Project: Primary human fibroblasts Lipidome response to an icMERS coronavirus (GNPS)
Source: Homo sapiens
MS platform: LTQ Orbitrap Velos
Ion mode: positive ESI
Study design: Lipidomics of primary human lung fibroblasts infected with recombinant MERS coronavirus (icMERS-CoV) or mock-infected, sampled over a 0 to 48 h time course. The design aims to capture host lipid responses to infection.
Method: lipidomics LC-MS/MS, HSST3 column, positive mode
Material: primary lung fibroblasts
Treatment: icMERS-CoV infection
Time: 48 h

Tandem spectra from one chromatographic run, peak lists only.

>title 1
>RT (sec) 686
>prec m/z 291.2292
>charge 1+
291.2283 27
221.1504 100
207.1362 3
151.0724 10
$$$$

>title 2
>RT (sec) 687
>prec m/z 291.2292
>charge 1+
273.1822 11
235.1194 3
221.8527 2
221.1145 100
207.1871 2
$$$$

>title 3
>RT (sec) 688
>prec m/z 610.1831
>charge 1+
418.9939 18
415.0356 9
400.9837 27
359.0265 3
355.0687 100
344.9750 16
339.0365 2
326.9651 4
299.0609 49
285.0089 96
281.0504 28
268.9771 4
266.9982 13
239.0941 33
225.0422 9
221.0835 53
167.0549 12
149.0443 47
147.0649 3
$$$$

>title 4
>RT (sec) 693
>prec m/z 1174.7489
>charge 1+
1156.9575 48
1140.0573 51
1132.0298 37
1124.8877 68
1120.6990 30
1100.3402 43
1096.1416 72
1028.8181 47
1027.7847 45
1017.9407 75
1011.8739 74
998.3671 36
958.2795 31
930.8370 42
912.8018 48
899.8619 30
890.7634 100
839.6528 55
837.3890 46
812.0066 47
716.6978 48
674.8364 37
561.4997 32
533.4269 37
529.6678 43
528.5224 73
447.5214 46
393.2206 45
$$$$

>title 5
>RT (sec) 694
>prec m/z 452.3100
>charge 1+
435.3723 14
434.3689 16
433.2769 3
416.4506 2
394.3228 35
393.3082 100
392.3576 22
$$$$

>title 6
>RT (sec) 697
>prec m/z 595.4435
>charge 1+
578.4908 8
577.4659 28
563.3834 3
560.4963 3
537.3830 7
535.4490 66
521.5450 2
519.4840 4
507.4469 4
392.3656 3
204.0606 85
144.1048 100
$$$$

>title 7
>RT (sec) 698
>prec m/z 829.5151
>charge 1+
821.1882 87
812.7117 100
811.5706 81
797.6892 18
795.9014 11
794.0931 13
785.6733 11
781.8877 15
771.6610 27
769.5951 18
767.7988 11
756.4797 10
753.5045 10
745.9509 14
742.7540 25
741.5863 17
739.3467 12
735.6871 19
724.2367 12
716.5896 32
707.6832 10
699.5233 39
644.8168 12
619.4096 11
547.4243 12
531.5920 10
439.4323 10
227.1898 11
$$$$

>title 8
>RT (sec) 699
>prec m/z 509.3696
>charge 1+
500.8462 6
498.0900 5
492.4155 56
491.4113 100
477.5137 14
473.4502 9
465.3863 7
463.4943 9
451.4309 26
449.3367 32
435.3685 12
433.4080 7
431.4324 5
421.3880 9
419.3640 5
409.4175 5
407.2986 5
397.3596 5
394.3524 8
393.4179 10
392.3777 9
391.3476 5
379.4387 9
377.3130 7
347.3745 7
323.3776 6
263.2119 5
118.0841 96
$$$$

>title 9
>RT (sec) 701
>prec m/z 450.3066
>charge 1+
450.3021 4
403.3764 2
392.2527 100
374.2430 37
308.1958 58
292.8509 2
279.7535 2
266.9013 2
250.1306 2
106.8858 2
$$$$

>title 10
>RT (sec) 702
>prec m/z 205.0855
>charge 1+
187.0586 50
177.2069 25
165.1959 3
163.8921 4
163.1716 21
161.1344 15
159.1283 5
149.0140 100
147.0706 4
145.0792 10
137.1055 5
135.1223 25
123.1282 6
121.1410 11
105.0768 3
$$$$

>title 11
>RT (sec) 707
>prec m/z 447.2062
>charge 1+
447.2043 100
391.1420 24
353.1867 46
335.0802 1
297.1244 6
241.0615 3
165.0307 9
161.0720 1
$$$$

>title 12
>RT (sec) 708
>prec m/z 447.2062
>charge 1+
431.1483 17
430.2755 3
429.3508 19
428.3117 4
415.3380 2
411.3873 2
401.3803 3
391.1541 100
389.3816 2
387.2655 2
353.2234 63
335.1270 4
297.2052 3
$$$$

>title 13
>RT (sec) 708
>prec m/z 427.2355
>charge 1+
404.1377 4
359.0747 73
341.0645 100
325.1609 2
295.1530 3
261.1113 17
255.1185 3
217.0851 47
209.0793 2
203.1272 5
199.0740 6
193.0487 70
185.1166 6
183.0631 2
181.0823 2
149.0594 6
149.0228 44
140.1065 73
139.1115 5
134.0889 3
133.0855 8
129.0546 8
123.0804 3
123.0409 4
119.0490 2
111.0438 14
109.1008 2
101.0595 6
$$$$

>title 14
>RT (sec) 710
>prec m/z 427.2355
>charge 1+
418.9829 5
410.3976 100
409.3450 87
395.3309 12
392.2969 6
391.3310 6
386.2773 6
383.3701 4
381.3194 9
369.3483 9
367.2711 15
365.3610 4
353.2672 6
342.1973 6
341.1444 79
339.3025 4
321.3015 5
315.3455 32
297.3312 10
295.3540 4
287.2888 11
269.2505 56
255.2277 4
193.1869 12
185.1938 12
181.1672 4
140.1305 9
129.0993 5
$$$$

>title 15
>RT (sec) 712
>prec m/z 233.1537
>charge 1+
233.1562 20
216.2005 4
215.2238 100
205.8788 2
205.1689 36
190.0068 2
189.1987 5
187.2240 13
177.8422 3
177.1657 22
175.9951 2
175.2219 12
163.1732 26
161.0912 2
149.8436 2
149.1607 19
147.1634 3
137.1711 12
135.9726 3
135.0980 23
133.1362 3
123.1262 4
121.1587 5
109.1477 9
95.1301 2
$$$$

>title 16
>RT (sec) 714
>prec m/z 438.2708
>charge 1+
393.2566 45
392.2523 4
375.2458 26
374.2402 3
338.2315 100
309.1992 29
308.1965 11
298.2003 38
291.1905 2
96.0803 4
$$$$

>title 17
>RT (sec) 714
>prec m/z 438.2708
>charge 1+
421.3114 100
393.3070 51
392.3464 7
338.2956 37
298.2326 9
$$$$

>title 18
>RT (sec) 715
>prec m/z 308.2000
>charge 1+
308.1960 100
291.1692 2
290.1868 4
225.1222 2
224.1385 35
207.1119 57
140.1432 1
102.0911 4
$$$$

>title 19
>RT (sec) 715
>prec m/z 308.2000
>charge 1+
291.2073 20
290.2187 19
289.3510 2
270.9680 4
225.2334 11
224.1477 50
208.0404 4
207.1201 100
140.1708 2
$$$$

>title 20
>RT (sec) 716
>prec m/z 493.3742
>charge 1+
484.3406 5
476.3510 34
475.3894 86
461.3077 6
458.4380 4
457.4592 7
451.3968 3
449.3454 3
448.3800 13
447.4754 6
439.4434 3
437.3208 4
435.4156 17
433.2891 16
419.2834 6
417.3875 14
406.4529 3
393.4847 8
392.3272 100
391.4006 6
389.3705 4
381.4092 5
380.3879 4
321.2668 4
309.0565 3
279.2066 5
215.1126 4
102.1285 67
$$$$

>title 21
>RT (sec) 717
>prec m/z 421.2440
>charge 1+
403.3423 6
376.3291 16
375.3185 7
337.2256 16
320.1341 5
319.2205 100
$$$$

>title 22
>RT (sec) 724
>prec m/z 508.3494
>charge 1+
491.3689 100
490.4449 33
473.4609 2
472.4557 3
450.4398 7
448.4228 3
421.3313 7
420.5022 3
396.4176 4
223.1436 12
$$$$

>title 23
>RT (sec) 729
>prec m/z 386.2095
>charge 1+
370.0938 2
369.2206 100
368.2669 33
354.2513 3
351.3571 9
341.3532 4
327.2958 4
326.1437 5
323.3896 5
314.9502 3
256.2404 2
255.2306 2
250.1602 3
249.1305 3
233.1949 4
214.2505 3
$$$$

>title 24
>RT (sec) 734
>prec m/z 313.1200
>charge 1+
296.3017 11
295.2221 100
294.1551 8
285.3258 17
283.2329 6
281.1992 10
280.2454 9
277.2656 28
271.2295 36
267.2594 16
257.1190 100
255.1379 5
253.2773 36
239.0908 11
231.1202 7
229.1654 7
227.0745 5
225.1975 10
211.0566 5
205.0582 23
201.2553 4
197.2533 4
191.1136 7
183.0919 32
174.9712 24
156.1665 6
149.0421 11
91.0068 5
$$$$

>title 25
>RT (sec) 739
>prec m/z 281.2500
264.1713 5
263.2375 100
253.2613 3
249.1795 9
245.2020 28
239.2758 4
235.2863 10
225.1610 7
223.2412 7
221.1919 7
207.0952 25
206.0645 10
205.0954 7
197.1875 4
193.0659 2
181.1810 3
179.1670 4
177.1588 2
175.1655 3
165.0823 3
163.1940 4
155.1117 3
151.1106 5
149.1663 4
145.1169 3
137.1438 4
123.0618 10
109.0326 2
$$$$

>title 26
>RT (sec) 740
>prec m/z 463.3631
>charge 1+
454.9719 17
446.2804 77
445.3427 100
431.3271 10
428.3261 3
427.3619 18
418.4394 5
417.3774 8
407.3466 5
406.3888 3
405.4377 15
404.7060 4
403.3572 16
401.4405 6
399.3502 3
391.3348 3
389.3932 4
377.3167 3
376.2913 31
375.4297 11
361.1739 4
351.2951 10
349.3706 6
345.2022 3
335.2932 3
327.3488 3
309.2742 4
279.2072 3
$$$$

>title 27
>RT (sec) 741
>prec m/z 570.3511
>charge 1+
570.3486 98
416.2253 2
382.2448 4
356.2294 91
316.1983 4
298.1998 3
258.1326 4
242.1378 4
216.1220 100
202.1062 7
176.0910 6
159.0646 3
155.1299 4
140.1064 4
123.1164 26
115.0387 3
$$$$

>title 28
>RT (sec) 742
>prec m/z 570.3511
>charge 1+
561.5096 3
555.4176 4
553.4083 17
552.4811 9
551.5215 3
535.4704 7
534.4121 2
512.4597 3
507.4359 3
493.4092 2
438.3632 6
416.2679 3
382.3375 2
357.2769 6
356.2546 100
316.2589 3
298.1643 5
258.1797 3
216.0644 44
$$$$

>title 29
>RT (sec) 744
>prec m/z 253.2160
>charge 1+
236.0900 4
235.1933 100
221.1317 23
217.8836 2
217.1605 23
207.1827 17
197.1553 6
195.1582 4
193.1640 5
183.1903 3
179.1899 2
175.1626 2
165.1511 2
151.1848 4
141.1478 3
137.1502 3
125.1160 3
123.1350 3
$$$$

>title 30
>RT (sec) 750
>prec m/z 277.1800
259.2048 9
259.1685 27
235.1686 8
221.1164 71
219.1371 12
203.1057 9
193.1217 8
189.1268 7
175.1111 10
165.0540 16
163.1111 6
163.0746 7
155.1062 100
149.1321 8
149.0956 12
149.0592 99
137.0956 41
135.1163 11
135.0801 10
123.0801 6
121.1008 10
119.0852 9
113.0594 8
109.1009 32
107.0852 7
99.0440 6
95.0854 30
93.0697 15
$$$$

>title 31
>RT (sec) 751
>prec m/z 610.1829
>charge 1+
489.0544 3
418.9943 7
415.0352 9
400.9833 11
373.0799 2
355.0687 100
344.9751 4
299.0608 22
285.0089 27
281.0504 12
266.9977 3
239.0940 16
225.0418 3
221.0835 25
167.0549 5
149.0444 16
$$$$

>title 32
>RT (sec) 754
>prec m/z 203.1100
185.1812 5
175.1050 57
161.1071 100
159.1663 2
143.0688 18
$$$$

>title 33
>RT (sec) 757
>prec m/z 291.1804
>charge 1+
274.1463 9
273.2222 55
272.2452 3
263.2949 10
259.2889 4
255.2670 4
249.2187 6
245.2502 10
235.1530 53
233.1955 7
231.2184 4
229.1770 4
222.0651 2
221.1822 100
215.1559 3
207.1834 3
203.2304 5
193.1096 6
189.2436 2
179.0242 14
177.2193 4
169.1505 11
163.1645 4
151.1385 9
149.0550 8
139.0523 3
135.1151 2
133.1717 3
$$$$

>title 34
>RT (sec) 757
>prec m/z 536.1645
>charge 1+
503.1065 3
415.0356 48
359.0278 17
355.0681 3
344.9756 19
341.0173 8
326.9647 5
299.0612 100
281.0506 60
239.0942 7
225.0423 4
223.0630 10
221.0836 10
167.0551 15
149.0446 50
147.0652 3
$$$$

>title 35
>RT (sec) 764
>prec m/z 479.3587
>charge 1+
462.4239 4
461.4150 27
460.4351 4
447.4692 3
444.3860 2
443.4315 5
433.4303 3
421.3783 10
419.3676 6
392.3242 100
391.3311 4
367.3687 5
366.3677 4
$$$$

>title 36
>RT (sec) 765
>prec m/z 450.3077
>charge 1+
441.6505 5
433.4579 18
432.3998 81
431.6520 10
418.3912 4
415.3883 4
414.4097 7
409.3077 5
408.4627 7
406.4310 3
405.4520 5
404.4583 6
400.3770 2
397.3336 3
394.2343 16
393.3393 8
392.3399 100
390.3612 7
387.3864 3
377.3230 4
376.3425 5
363.4103 3
362.2960 3
348.3177 18
338.4027 3
337.3745 3
285.3195 3
283.2777 3
$$$$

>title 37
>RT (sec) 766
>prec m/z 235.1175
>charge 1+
217.2332 100
207.2243 6
193.2023 6
179.1770 9
177.2292 6
175.1506 7
167.1094 3
165.1606 13
161.1889 5
151.1314 9
149.1969 5
147.1602 3
137.1189 4
123.1034 4
113.1368 5
97.1295 9
$$$$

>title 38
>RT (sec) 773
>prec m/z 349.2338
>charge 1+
332.2831 10
331.3034 100
317.3870 6
307.3683 6
293.2187 3
291.2471 10
289.3405 6
277.2958 2
275.2730 4
273.3059 3
267.2560 2
265.2303 4
251.2606 3
249.2461 4
247.1938 7
235.2935 2
233.2052 6
219.2478 2
217.2577 3
199.1823 36
191.1685 6
149.0754 10
123.1351 4
$$$$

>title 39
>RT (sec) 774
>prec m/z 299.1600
282.3060 9
281.2254 100
271.2588 20
267.2469 8
263.2842 12
257.2618 9
253.2317 24
243.2089 15
241.2236 9
240.2407 5
239.2769 15
235.2786 5
225.2178 10
221.2344 4
215.1939 8
213.2567 4
211.1694 4
199.0689 60
195.1638 4
187.1205 5
185.1840 4
179.2312 3
177.2214 10
169.1505 24
163.1847 3
155.0439 3
149.0757 5
142.9437 3
$$$$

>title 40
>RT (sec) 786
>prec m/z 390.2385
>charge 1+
372.3546 4
362.3047 5
307.2021 18
306.2567 100
223.1483 3
$$$$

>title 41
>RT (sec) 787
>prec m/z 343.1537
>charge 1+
326.3117 12
325.2578 100
324.3409 9
311.3092 20
301.2682 12
299.3116 9
297.3672 15
287.1751 94
285.2421 11
283.2530 25
281.2756 4
269.1107 18
259.1707 11
257.2059 7
255.2580 10
247.1942 5
243.1981 14
240.2704 14
231.2088 7
229.2420 4
221.9459 5
221.1012 70
220.2216 23
219.1911 7
205.1275 9
177.1931 6
175.1099 5
149.1610 20
$$$$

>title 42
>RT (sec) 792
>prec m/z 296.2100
280.1293 5
279.2554 100
278.2507 37
268.3289 4
264.3047 4
260.2921 2
240.2898 5
238.2925 2
223.1625 21
222.1618 11
221.2351 3
$$$$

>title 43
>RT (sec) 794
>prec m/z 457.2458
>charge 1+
440.4165 36
439.4476 100
438.4605 12
425.3457 18
421.4751 17
416.2248 12
413.4651 6
412.3882 5
411.4431 6
399.3857 67
397.2655 21
394.3766 6
393.3034 5
383.3681 5
372.3271 4
371.0407 4
369.3089 7
357.3429 6
349.1386 5
339.2970 14
325.2276 16
321.3752 4
309.3722 5
271.2616 6
270.1440 7
267.2766 6
257.2473 6
245.2686 4
$$$$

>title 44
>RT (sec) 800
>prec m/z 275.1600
258.1270 17
257.1666 100
247.2896 11
239.1707 3
233.2251 16
231.2715 11
229.1872 13
219.1501 83
218.2083 3
217.2041 8
215.1905 14
205.1942 18
203.2236 8
201.1778 12
197.1636 2
191.1278 21
187.1328 8
179.1174 3
177.0491 6
175.1836 12
173.1315 4
163.1681 9
161.1543 3
153.0228 8
149.1371 15
137.1562 4
135.1161 11
109.0949 7
$$$$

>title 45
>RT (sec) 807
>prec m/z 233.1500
233.1482 35
216.0520 5
215.1214 100
205.2141 31
191.0963 42
189.1918 12
187.1225 10
177.1274 54
175.1198 12
174.0557 2
173.1404 7
163.0804 44
161.0915 3
151.0386 3
149.0775 43
146.9819 3
137.1674 15
135.1223 64
123.0793 8
121.1594 9
119.0150 4
113.0921 2
111.0708 4
109.0401 9
$$$$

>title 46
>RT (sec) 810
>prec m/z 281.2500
264.2541 5
263.2619 100
253.2656 4
249.2324 6
245.2886 29
235.2421 10
225.1496 6
223.2831 4
211.2064 4
207.1401 17
206.2007 8
205.1221 7
193.1146 4
179.1393 4
169.1137 4
165.2107 3
150.0444 2
149.1539 4
145.1428 18
139.1500 2
137.1815 4
123.1265 8
$$$$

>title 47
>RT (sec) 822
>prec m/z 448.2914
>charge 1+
448.2944 16
439.8403 2
432.1521 11
431.3189 16
430.3600 26
420.4826 14
416.3485 6
413.3449 3
412.4815 2
392.3475 3
390.9096 3
390.2843 100
388.2954 2
385.4754 2
364.2829 20
$$$$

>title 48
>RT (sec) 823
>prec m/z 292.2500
275.2701 11
274.2535 56
264.3324 4
250.2859 7
246.3117 4
236.2382 10
234.2455 3
233.2887 4
222.2422 3
221.2321 3
208.1885 3
179.2297 2
171.1663 7
170.1424 35
169.1191 25
164.1961 4
163.1246 3
161.2092 3
151.1828 7
131.8803 4
131.0419 100
127.1404 2
113.0692 38
101.0960 2
97.0824 4
95.1205 5
$$$$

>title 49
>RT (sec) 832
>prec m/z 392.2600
374.2423 43
364.2493 4
309.1703 4
308.1876 100
307.1834 71
306.1805 24
290.1812 9
$$$$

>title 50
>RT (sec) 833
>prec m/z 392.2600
375.2443 3
374.3119 100
373.4359 3
364.3239 3
363.3291 6
309.2132 6
308.2131 63
307.2415 100
306.2497 28
290.2186 8
289.2196 9
224.1006 3
223.1371 3
$$$$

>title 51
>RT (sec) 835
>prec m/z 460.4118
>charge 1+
443.3015 4
442.3614 3
404.2589 5
348.9707 5
348.3192 100
347.3773 8
321.3175 30
140.1092 8
$$$$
